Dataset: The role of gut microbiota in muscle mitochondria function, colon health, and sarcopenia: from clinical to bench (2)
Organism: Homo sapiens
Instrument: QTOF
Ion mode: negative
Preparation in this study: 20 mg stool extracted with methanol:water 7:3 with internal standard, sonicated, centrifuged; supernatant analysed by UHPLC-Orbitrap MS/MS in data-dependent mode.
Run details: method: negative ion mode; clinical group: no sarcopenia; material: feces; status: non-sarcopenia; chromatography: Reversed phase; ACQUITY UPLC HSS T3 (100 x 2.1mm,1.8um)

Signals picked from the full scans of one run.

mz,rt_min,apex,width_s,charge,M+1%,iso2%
255.936,2.42,1.1e3,4,-,-,-
257.933,2.42,6.9e2,3,-,-,-
293.909,2.42,4.7e2,2,-,-,-
213.075,2.43,4.3e2,5,-,-,-
200.030,2.43,1.0e3,3,-,-,-
189.077,2.44,9.6e2,3,-,-,-
308.135,2.44,5.0e2,3,-,-,-
187.061,2.44,4.7e2,9,-,-,-
201.077,2.44,2.8e2,3,-,-,-
187.861,2.45,7.5e2,76,-,-,-
232.975,2.45,4.6e2,62,-,-,-
1036.991,2.47,2.8e2,9,-,-,-
223.842,2.48,4.8e2,5,-,-,-
384.934,2.48,4.2e2,29,-,-,-
181.050,2.48,3.7e2,4,-,-,-
198.907,2.48,2.8e2,5,-,-,-
88.041,2.48,3.9e2,2,-,-,-
119.037,2.48,3.0e2,10,-,-,-
179.058,2.49,1.1e3,3,-,-,-
222.077,2.50,4.5e2,3,-,-,-
259.081,2.50,4.1e2,6,-,-,-
130.943,2.51,3.6e2,14,-,-,-
210.900,2.51,3.6e2,9,-,-,-
365.134,2.51,2.4e2,2,-,-,-
101.061,2.52,1.0e3,3,-,-,-
393.118,2.52,8.8e2,5,-,-,-
955.968,2.52,3.2e2,15,-,-,-
188.036,2.53,8.4e2,6,-,-,-
227.056,2.53,6.0e2,5,-,-,-
124.891,2.53,3.3e2,2,-,-,-
181.072,2.54,6.0e2,3,-,-,-
197.903,2.54,4.2e2,28,-,-,-
225.063,2.55,1.2e3,3,-,-,-
181.838,2.55,3.1e2,2,-,-,-
263.139,2.56,4.1e2,3,-,-,-
119.947,2.56,2.9e2,3,-,-,-
97.961,2.57,3.5e2,6,-,-,-
338.125,2.58,3.7e2,5,-,-,-
184.062,2.58,3.3e2,5,-,-,-
184.882,2.58,3.2e2,5,-,-,-
264.087,2.59,6.7e2,4,-,-,-
158.847,2.59,4.0e2,35,-,-,-
365.134,2.59,3.6e2,2,-,-,-
119.037,2.59,3.2e2,6,-,-,-
189.076,2.60,5.8e2,4,-,-,-
183.066,2.60,3.7e2,2,-,-,-
281.112,2.60,3.5e2,2,-,-,-
194.045,2.61,4.8e2,2,-,-,-
294.023,2.61,4.0e2,3,-,-,-
294.045,2.61,3.1e2,2,-,-,-
135.046,2.62,3.8e2,6,-,-,-
217.851,2.62,2.5e2,7,-,-,-
243.171,2.63,7.9e2,3,-,-,-
369.886,2.63,4.5e2,3,-,-,-
225.075,2.63,4.0e2,2,-,-,-
214.880,2.63,4.0e2,57,-,-,-
187.061,2.63,1.0e3,4,-,-,-
514.892,2.63,2.5e2,4,-,-,-
533.128,2.64,4.0e2,11,-,-,-
485.108,2.66,8.0e2,16,-,-,-
181.839,2.66,3.1e2,4,-,-,-
529.097,2.66,2.9e2,4,-,-,-
267.091,2.67,6.7e2,4,-,-,-
167.072,2.68,8.3e2,4,-,-,-
531.113,2.68,5.6e2,25,-,-,-
345.108,2.69,6.7e2,3,-,-,-
243.897,2.69,4.8e2,19,-,-,-
293.150,2.69,4.5e2,3,-,-,-
256.098,2.69,3.4e2,2,-,-,-
203.886,2.69,3.2e2,9,-,-,-
141.017,2.70,5.4e2,103,-,-,-
195.933,2.70,4.7e2,38,-,-,-
239.103,2.70,4.2e2,3,-,-,-
210.901,2.70,3.5e2,3,-,-,-
169.077,2.70,3.2e2,4,-,-,-
184.885,2.70,2.9e2,7,-,-,-
1036.992,2.70,2.7e2,6,-,-,-
271.118,2.71,6.6e2,3,-,-,-
101.061,2.71,5.3e2,3,-,-,-
203.092,2.71,3.6e2,4,-,-,-
203.832,2.71,3.1e2,10,-,-,-
130.943,2.71,2.7e2,3,-,-,-
209.949,2.72,5.3e2,50,-,-,-
357.214,2.73,4.5e2,3,-,-,-
363.144,2.73,2.9e2,2,-,-,-
225.043,2.73,2.6e2,4,-,-,-
355.103,2.73,1.3e3,4,-,-,-
298.140,2.73,1.2e3,3,-,-,-
186.856,2.73,2.6e2,12,-,-,-
409.149,2.75,6.6e2,3,-,-,-
181.072,2.75,5.0e2,2,-,-,-
275.112,2.77,4.6e2,6,-,-,-
94.030,2.77,4.2e2,2,-,-,-
196.062,2.77,4.2e2,2,-,-,-
220.061,2.77,4.0e2,2,-,-,-
784.146,2.78,4.2e2,8,-,-,-
95.051,2.79,7.3e2,3,-,-,-
226.036,2.79,6.6e2,3,-,-,-
345.885,2.79,5.5e2,2,-,-,-
363.108,2.79,4.6e2,3,-,-,-
